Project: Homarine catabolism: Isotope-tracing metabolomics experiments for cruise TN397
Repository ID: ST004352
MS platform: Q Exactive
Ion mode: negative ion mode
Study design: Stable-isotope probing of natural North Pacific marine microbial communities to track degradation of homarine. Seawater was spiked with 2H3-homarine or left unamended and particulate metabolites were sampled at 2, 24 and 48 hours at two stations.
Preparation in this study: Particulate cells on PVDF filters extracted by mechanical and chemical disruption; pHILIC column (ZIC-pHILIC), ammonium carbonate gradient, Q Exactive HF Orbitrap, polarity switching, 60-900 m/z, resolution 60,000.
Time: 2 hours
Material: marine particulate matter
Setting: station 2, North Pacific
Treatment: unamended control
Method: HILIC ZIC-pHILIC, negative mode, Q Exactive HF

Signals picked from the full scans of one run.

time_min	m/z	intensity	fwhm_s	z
20.35	198.0783	7.4e4	4	-
20.35	104.0243	7.1e4	7	-
20.35	120.0193	7.1e4	15	-
20.35	151.0506	7.0e4	7	-
20.35	191.0570	6.7e4	5	-
20.35	135.0667	6.5e4	13	-
20.35	178.0617	6.3e4	4	-
20.35	184.0623	6.3e4	5	-
20.35	174.0667	5.5e4	19	-
20.35	164.0822	5.3e4	11	-
20.35	216.0889	5.3e4	5	-
20.35	191.0933	4.6e4	7	-
20.35	119.0605	4.5e4	7	-
20.35	94.0400	4.5e4	21	-
20.37	76.9869	2.3e5	7	-
20.37	140.0457	8.7e4	9	-
20.37	126.0299	5.4e4	5	-
20.38	93.0003	6.6e4	17	-
20.40	211.9121	4.5e4	16	-
20.41	213.0738	8.1e4	15	-
20.43	134.9810	1.8e5	109	-
20.43	61.0035	9.3e4	11	-
20.52	61.0174	5.4e5	5	-
20.52	61.0165	4.8e5	8	-
20.61	122.0349	2.5e5	10	-
20.61	171.0669	1.2e5	18	-
20.61	61.0359	1.0e5	29	-
20.61	92.0324	5.2e4	22	-
20.61	135.0303	5.1e4	19	-
20.65	66.0085	2.6e5	7	-
20.65	208.9496	5.8e4	22	-
20.65	76.0028	5.4e4	18	-
20.65	160.0620	4.6e4	13	-
20.68	214.0812	8.8e4	23	-
20.69	61.0018	2.6e5	5	-
20.69	173.0461	5.3e4	8	-
20.77	122.0349	1.9e5	4	-
20.79	66.0085	2.0e5	4	-
20.80	136.9391	1.3e5	13	-
20.82	174.9405	4.7e4	37	-
20.86	61.0174	4.4e5	6	-
20.88	92.0495	1.5e5	326	-
20.88	82.9598	6.5e4	30	-
20.88	211.9120	4.9e4	7	-
20.89	210.0592	1.5e5	19	-
20.89	112.0142	7.1e4	8	-
20.89	88.0393	5.6e4	33	-
20.89	263.9119	4.4e4	34	-
20.91	134.0714	6.8e4	12	-
20.91	92.9588	5.9e4	13	-
20.91	93.0002	5.3e4	17	-
20.91	84.0273	5.3e4	23	-
20.92	98.9548	1.0e5	14	-
20.92	133.0398	8.5e4	9	-
20.92	166.0616	5.1e4	45	-
20.94	136.0507	4.6e5	6	-
20.94	122.0349	3.9e5	6	-
20.94	145.0511	3.8e5	6	-
20.94	148.0508	3.6e5	6	-
20.94	95.0240	3.5e5	16	-
20.94	82.0287	3.3e5	16	-
20.94	105.0447	3.3e5	6	-
20.94	134.0350	3.1e5	6	-
20.94	81.0447	3.1e5	18	-
20.94	120.0557	3.1e5	6	-
20.94	163.0618	2.9e5	5	-
20.94	90.0086	2.9e5	6	-
20.94	131.0354	2.8e5	6	-
20.94	121.0509	2.7e5	6	-
20.94	124.0506	2.7e5	4	-
20.94	123.0554	2.7e5	10	-
20.94	118.0400	2.6e5	6	-
20.94	133.0510	2.6e5	6	-
20.94	130.0401	2.5e5	6	-
20.94	107.0240	2.3e5	6	-
20.94	93.0083	2.3e5	6	-
20.94	110.0349	2.3e5	16	-
20.94	121.0397	2.3e5	4	-
20.94	150.0665	2.3e5	5	-
20.94	66.0085	2.3e5	7	-
20.94	157.0512	2.1e5	6	-
20.94	147.0668	1.9e5	6	-
20.94	159.0669	1.7e5	6	-
20.94	162.0666	1.7e5	5	-
20.94	171.0669	1.7e5	5	-
20.94	175.0619	1.6e5	6	-
20.94	149.0460	1.5e5	5	-
20.94	108.0193	1.5e5	6	-
20.94	125.0347	1.4e5	5	-
20.94	161.0462	1.3e5	8	-
20.94	138.0664	1.3e5	6	-
20.94	76.9869	1.2e5	12	-
20.94	144.0559	1.2e5	6	-
20.94	94.0287	1.2e5	10	-
20.94	116.0244	1.2e5	8	-
20.94	119.0241	1.1e5	6	-
20.94	186.0779	1.1e5	5	-
20.94	89.0134	9.8e4	6	-
20.94	177.0776	9.8e4	5	-
20.94	140.0457	8.7e4	5	-
20.94	146.0352	8.6e4	10	-
20.94	135.0554	8.3e4	8	-
20.94	108.0557	8.0e4	6	-
20.94	173.0826	8.0e4	7	-
20.94	160.0509	7.7e4	9	-
20.94	164.0459	7.6e4	6	-
20.94	173.0463	7.6e4	6	-
20.94	146.0715	7.5e4	15	-
20.94	172.0622	7.4e4	5	-
20.94	98.0349	7.4e4	10	-
20.94	120.0193	7.2e4	8	-
20.94	202.0730	7.1e4	8	-
20.94	165.0774	5.9e4	4	-
20.94	201.0779	5.9e4	7	-
20.94	115.0291	5.6e4	6	-
20.94	191.0571	5.6e4	13	-
20.94	124.0606	5.4e4	20	-
20.94	179.0571	4.9e4	6	-
20.94	135.0667	4.9e4	6	-
20.96	189.0777	9.5e4	7	-
20.96	61.0087	8.1e4	11	-
20.96	157.0113	6.1e4	17	-
20.96	112.0394	5.9e4	20	-
20.96	137.0460	4.5e4	12	-
20.97	61.0005	4.9e5	22	-
20.97	68.0242	6.6e4	22	-
21.02	65.9974	1.1e5	24	-
21.02	67.0289	1.0e5	19	-
21.06	214.0816	8.3e4	8	-
21.08	134.9810	1.7e5	41	-
21.09	61.0368	7.7e4	15	-
21.09	144.0558	5.4e4	13	-
21.09	256.9467	4.7e4	12	-
21.09	73.0157	4.5e4	26	-
21.11	61.0359	1.1e5	18	-
21.11	61.0086	9.9e4	13	-
21.11	205.1595	7.0e4	29	-
21.13	61.0016	2.7e5	8	-
21.17	61.0271	9.2e4	24	-
21.25	263.9121	4.4e4	10	-
21.33	61.9982	8.9e4	29	-
21.33	109.9410	4.8e4	11	-
21.34	212.2357	4.8e4	13	-
21.36	61.0175	5.3e5	5	-
21.39	122.0349	1.8e5	6	-
21.39	61.0268	7.6e4	21	-
21.45	98.9657	5.5e5	13	-
21.45	121.0510	1.3e5	16	-
21.45	108.0193	1.2e5	12	-
21.45	140.0457	4.9e4	16	-
21.47	145.0512	2.0e5	9	-
21.47	122.0349	1.7e5	7	-
21.47	61.0021	1.6e5	7	-
21.47	66.0085	1.3e5	13	-
21.47	107.0240	1.2e5	17	-
21.47	69.0082	8.8e4	15	-
21.47	152.0458	7.5e4	12	-
21.47	173.0462	4.6e4	7	-
21.48	134.9810	1.6e5	25	-
21.50	186.0780	4.9e4	30	-
21.56	214.0803	7.6e4	34	-
21.58	174.9405	5.3e4	23	-
21.61	61.0044	6.0e4	31	-
21.62	84.0192	7.3e4	18	-
21.62	161.0460	5.8e4	9	-
21.62	98.0349	5.1e4	9	-
21.62	95.0604	4.7e4	13	-
21.72	101.0233	1.4e5	112	-
21.72	272.9243	4.6e4	62	-
21.75	134.9810	1.6e5	41	-
21.79	107.0352	4.0e5	8	-
21.79	136.9391	1.1e5	7	-
21.79	98.9548	8.1e4	12	-
21.79	134.8938	5.1e4	17	-
21.81	152.9168	4.8e4	6	-
21.83	61.0088	1.0e5	35	-
21.87	61.0016	1.5e5	8	-
21.93	109.0397	5.4e5	21	-
21.95	271.9007	4.5e4	6	-
22.01	115.0754	3.0e5	21	-
22.03	61.0049	5.4e4	10	-
22.04	67.0289	5.0e4	11	-
22.06	122.0349	1.3e5	8	-
22.11	61.0175	3.8e5	7	-
22.14	109.9410	4.7e4	39	-
22.15	214.0805	1.1e5	43	-
22.15	68.0243	8.1e4	27	-
22.15	112.0142	7.4e4	5	-
22.15	93.0196	6.2e4	21	-
22.17	61.0006	4.5e5	16	-
22.17	122.0349	2.2e5	3	-
22.17	210.0593	1.4e5	25	-
22.17	189.0777	8.8e4	21	-
22.17	160.0509	5.3e4	7	-
22.18	143.1069	1.8e5	208	-
22.18	61.9982	9.6e4	79	-
22.20	61.0271	9.6e4	27	-
22.21	96.0192	4.8e4	9	-
22.23	61.0015	2.7e5	6	-
22.25	61.0088	1.1e5	17	-
